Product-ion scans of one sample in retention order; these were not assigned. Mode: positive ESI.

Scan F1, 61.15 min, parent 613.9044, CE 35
MAJOR: m/z 595.0652,570.9630,569.4700,555.1225,482.4573,425.2717,409.4919,336.0871,322.2066,311.1824

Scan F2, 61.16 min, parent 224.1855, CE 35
MAJOR: m/z 208.0780,207.0281,182.9772
MINOR: m/z 200.8079

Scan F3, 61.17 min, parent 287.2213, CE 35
MAJOR: m/z 269.0952,255.2079
MODERATE: m/z 270.0043,245.8827,227.1068,225.0387,188.9322,187.0228,175.0157,125.0509

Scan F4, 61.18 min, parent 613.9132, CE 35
MAJOR: m/z 596.2993,595.4965,541.8117,509.5535,498.4179,393.0951,383.0408,365.8032,283.0614,275.3015

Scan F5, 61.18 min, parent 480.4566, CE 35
MAJOR: m/z 462.4160
MODERATE: m/z 463.2502,444.4496,439.0233,423.4841,420.4982,392.2719,357.4070,280.3180,171.2023

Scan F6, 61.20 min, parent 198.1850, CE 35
MAJOR: m/z 121.0086,110.9594,107.0077,100.0255,96.9145,94.8941,93.0208,83.0207,80.9960,68.9383

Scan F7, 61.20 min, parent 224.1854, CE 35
MAJOR: m/z 208.0167,207.0728,182.8367
MINOR: m/z 209.8797,206.1753,200.8884

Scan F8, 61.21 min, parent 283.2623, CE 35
MAJOR: m/z 265.1075
MODERATE: m/z 247.2342,149.0772,135.0800,109.0557,94.9761
MINOR: m/z 163.1554,151.1262,123.0273,120.9555

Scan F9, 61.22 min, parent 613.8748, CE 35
MAJOR: m/z 595.2780,567.3095,523.4061,512.4712,427.2081,400.3177,382.9860,349.0949,307.3416
MODERATE: m/z 596.4980

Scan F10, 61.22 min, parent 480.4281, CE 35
MAJOR: m/z 462.9046,462.1247,445.1426,423.3523,391.1071,307.3587
MODERATE: m/z 463.5367,439.0667,437.6683,431.0815

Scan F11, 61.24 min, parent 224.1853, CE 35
MAJOR: m/z 207.0608,182.9051
MODERATE: m/z 208.0733
MINOR: m/z 206.2021,200.8696

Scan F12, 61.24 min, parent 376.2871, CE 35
MAJOR: m/z 359.2350,358.2591,340.6526
MODERATE: m/z 341.3732,330.2932,316.7993,298.8878,293.0250,255.1848,183.0456

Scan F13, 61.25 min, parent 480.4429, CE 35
MAJOR: m/z 463.1843,462.1291,423.3268,422.2072,397.3115,353.2768,337.2963
MODERATE: m/z 342.1251,324.3468,307.0453

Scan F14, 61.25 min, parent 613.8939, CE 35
MAJOR: m/z 596.3233,595.1642,572.2371,569.5310,550.5980,523.6028,455.2025,373.1209,325.2834,267.2647

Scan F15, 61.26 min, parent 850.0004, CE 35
MAJOR: m/z 832.1647,814.3361
MODERATE: m/z 686.3658

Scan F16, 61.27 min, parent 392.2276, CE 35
MAJOR: m/z 167.0842,149.9469,148.8834
MODERATE: m/z 356.7828,279.9509,278.8591
MINOR: m/z 343.1206,201.0698,168.0550,123.0053

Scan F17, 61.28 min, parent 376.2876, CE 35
MAJOR: m/z 359.2654,358.3818,341.1750
MODERATE: m/z 352.6719,345.2535,330.7866,330.1018,327.3648,194.9313,157.0350

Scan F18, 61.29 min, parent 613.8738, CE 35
MAJOR: m/z 595.6080,561.0848,553.4684,383.2930,357.2769,338.0635,327.3322,293.3109,253.1302
MODERATE: m/z 409.3773

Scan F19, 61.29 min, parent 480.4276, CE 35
MAJOR: m/z 463.3731,462.2297,445.0486,439.0887,421.3156,249.1246,206.2001
MODERATE: m/z 392.2978,374.1685,138.9908

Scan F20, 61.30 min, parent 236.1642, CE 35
MAJOR: m/z 165.9855
MINOR: m/z 221.0641,151.0581

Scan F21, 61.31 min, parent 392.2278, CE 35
MAJOR: m/z 374.3623,149.9146,148.9210
MODERATE: m/z 375.1064,280.0673,278.9617,166.9326
MINOR: m/z 343.0478,315.1089,167.9485

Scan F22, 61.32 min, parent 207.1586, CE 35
MAJOR: m/z 150.9785,144.9532,133.0579
MODERATE: m/z 88.9568
MINOR: m/z 191.0588,188.9987,165.9875,149.0751

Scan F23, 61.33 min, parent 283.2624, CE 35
MAJOR: m/z 265.1479,247.2665
MODERATE: m/z 267.0542,241.9127,148.9842,134.9382,121.0656,109.1082,95.0450
MINOR: m/z 165.0415

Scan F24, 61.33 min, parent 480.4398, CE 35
MAJOR: m/z 463.2851,462.2547
MODERATE: m/z 467.9777,445.2563,423.3793,417.0026,292.9855,290.3593,179.0562,169.0781

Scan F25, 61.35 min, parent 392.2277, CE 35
MAJOR: m/z 279.9974,149.9733,148.9973
MODERATE: m/z 375.2701,260.9624,167.0514
MINOR: m/z 356.8015,343.1309,167.9248,164.9436

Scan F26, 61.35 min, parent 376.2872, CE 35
MAJOR: m/z 359.3170,358.3382,340.9871
MODERATE: m/z 353.0887,334.8227,327.0137,292.9960,181.1559,141.0604,122.8954

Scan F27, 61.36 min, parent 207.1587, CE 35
MAJOR: m/z 150.9838,145.0479,133.0064
MODERATE: m/z 88.9207
MINOR: m/z 188.9661

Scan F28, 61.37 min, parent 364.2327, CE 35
MAJOR: m/z 346.3378
MODERATE: m/z 304.1913,280.2341,163.0555,141.1578,122.9220
MINOR: m/z 336.9156,326.9197,212.1946,168.9692

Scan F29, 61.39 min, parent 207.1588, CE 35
MAJOR: m/z 151.0743,144.9407,132.9708
MODERATE: m/z 89.0167
MINOR: m/z 191.0756,189.1659,149.1109

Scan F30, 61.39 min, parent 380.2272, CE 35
MAJOR: m/z 362.3268
MODERATE: m/z 344.7770,339.1536,335.1401,322.1378,306.1376,280.0846
MINOR: m/z 363.1379,296.2668,291.0325

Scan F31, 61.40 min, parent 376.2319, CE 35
MAJOR: m/z 359.1644,358.3629,331.2089,327.1573,313.1384,122.9130
MODERATE: m/z 341.3260,325.0188,157.0919,139.0246

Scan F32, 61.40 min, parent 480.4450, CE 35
MAJOR: m/z 463.4381,462.4461,445.3072,444.4992,439.2521,367.1345
MODERATE: m/z 436.3150,422.5104,346.3757,333.2895

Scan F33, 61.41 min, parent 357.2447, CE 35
MAJOR: m/z 339.2243
MINOR: m/z 321.1176,245.1884

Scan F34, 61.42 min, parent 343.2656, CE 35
MAJOR: m/z 325.2534
MINOR: m/z 307.2707

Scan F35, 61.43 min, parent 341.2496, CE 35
MAJOR: m/z 323.2937
MINOR: m/z 209.1124,135.0561,123.0390

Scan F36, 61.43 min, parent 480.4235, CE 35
MAJOR: m/z 464.5485,462.3474,445.1965,435.4506,434.3649,378.1967,335.8381,290.2535,281.3253,279.1992

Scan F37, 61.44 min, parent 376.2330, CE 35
MAJOR: m/z 359.0305,358.2134,341.1743
MODERATE: m/z 356.1424,335.0442,332.1030,313.2100,298.8636,292.9754,246.8718

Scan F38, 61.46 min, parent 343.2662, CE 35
MAJOR: m/z 325.1956
MINOR: m/z 307.1995

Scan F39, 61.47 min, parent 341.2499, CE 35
MAJOR: m/z 323.2282
MINOR: m/z 305.2523,247.2624,209.1376,121.0925

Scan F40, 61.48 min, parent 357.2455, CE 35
MAJOR: m/z 339.2520
MINOR: m/z 340.3802,321.2620,269.1981,263.1892

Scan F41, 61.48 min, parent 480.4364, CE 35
MAJOR: m/z 463.2545,462.3664,444.7996,436.0703,429.6949,420.6992,410.8319,407.4377,390.3480,193.0814

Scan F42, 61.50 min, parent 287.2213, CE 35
MAJOR: m/z 269.1099,255.2287
MODERATE: m/z 269.9374,243.1777,225.0221,186.8750,175.0116,159.0594
MINOR: m/z 245.0800,189.1136

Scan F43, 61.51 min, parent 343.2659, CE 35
MAJOR: m/z 325.2126
MINOR: m/z 307.1326

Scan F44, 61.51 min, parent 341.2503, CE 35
MAJOR: m/z 323.2223
MINOR: m/z 305.2891,247.1928

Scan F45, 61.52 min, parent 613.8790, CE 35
MAJOR: m/z 595.3958,577.9266,555.7182,553.3610,541.1380,481.6827,441.2363,381.3552,309.0445,253.0295

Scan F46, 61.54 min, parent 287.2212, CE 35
MAJOR: m/z 269.1577
MODERATE: m/z 255.2903,225.0183,174.8217,110.9860
MINOR: m/z 245.7536,241.1929,211.9900,176.9556,159.1017

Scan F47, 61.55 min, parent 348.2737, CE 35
MAJOR: m/z 331.2371,312.7760,295.2668,212.8563,172.9577
MODERATE: m/z 194.9205,155.0641
MINOR: m/z 319.9055,316.8907,248.0307

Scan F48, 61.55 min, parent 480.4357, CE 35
MAJOR: m/z 462.7403,445.0795,444.2229,439.5000,292.2404
MODERATE: m/z 447.3198,423.3628,420.1360,296.9180,278.2371

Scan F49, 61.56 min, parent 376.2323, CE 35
MAJOR: m/z 359.2968,357.8281,341.1778,334.6902,327.2414,301.9141,300.8110,293.0960,129.0377,123.0184

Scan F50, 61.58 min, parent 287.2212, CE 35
MAJOR: m/z 269.2404,255.2605
MODERATE: m/z 225.1051,213.1460,175.0135,169.0868,124.9650
MINOR: m/z 251.0952,245.2720,227.2037

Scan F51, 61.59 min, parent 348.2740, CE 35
MAJOR: m/z 331.1271,330.2818,313.1617,212.9249,172.8822
MODERATE: m/z 299.0779,295.3350,154.9991
MINOR: m/z 302.0793,284.7928

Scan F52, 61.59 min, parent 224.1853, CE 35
MAJOR: m/z 207.0819,182.8954
MODERATE: m/z 208.1249
MINOR: m/z 206.2494,200.8257,178.1642

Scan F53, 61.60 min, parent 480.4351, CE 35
MAJOR: m/z 463.0896,462.1512
MODERATE: m/z 455.8238,437.2059,420.3102,395.1765,393.3328,382.2531,377.2376,342.2356

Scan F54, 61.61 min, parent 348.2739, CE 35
MAJOR: m/z 331.0977,330.2775,313.0516,295.1170,212.8717,172.9837
MODERATE: m/z 285.1345,155.0479
MINOR: m/z 303.7593,195.2443

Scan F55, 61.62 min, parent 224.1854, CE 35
MAJOR: m/z 208.1245,207.0809,182.9469
MINOR: m/z 209.9207,205.9947,200.7603,177.9816

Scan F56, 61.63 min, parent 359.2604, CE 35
MAJOR: m/z 341.2651
MINOR: m/z 342.1142,318.0170,259.0072

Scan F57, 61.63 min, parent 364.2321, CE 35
MAJOR: m/z 347.0007,346.1960
MODERATE: m/z 340.9583,318.2723,306.3481,302.3692,276.1767,214.8032,208.7751,112.8925

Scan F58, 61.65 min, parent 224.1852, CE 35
MAJOR: m/z 207.1348,182.8160
MODERATE: m/z 208.0063
MINOR: m/z 206.1135,200.8729,177.9385

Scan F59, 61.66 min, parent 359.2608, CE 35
MAJOR: m/z 341.2378
MODERATE: m/z 323.2746
MINOR: m/z 342.2710,329.7032,317.6821,314.9304,313.1651,261.2501,227.0422,123.0414

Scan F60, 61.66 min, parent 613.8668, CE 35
MAJOR: m/z 596.3621,595.1414,569.4803,554.3646,499.4402,481.3010,402.3677,396.3968,356.8254,251.0540

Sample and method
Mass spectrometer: LTQ-FT (Thermo Fisher Scientific)
Sample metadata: blank or medium control
Title: LC-MS analysis of parsley
Repository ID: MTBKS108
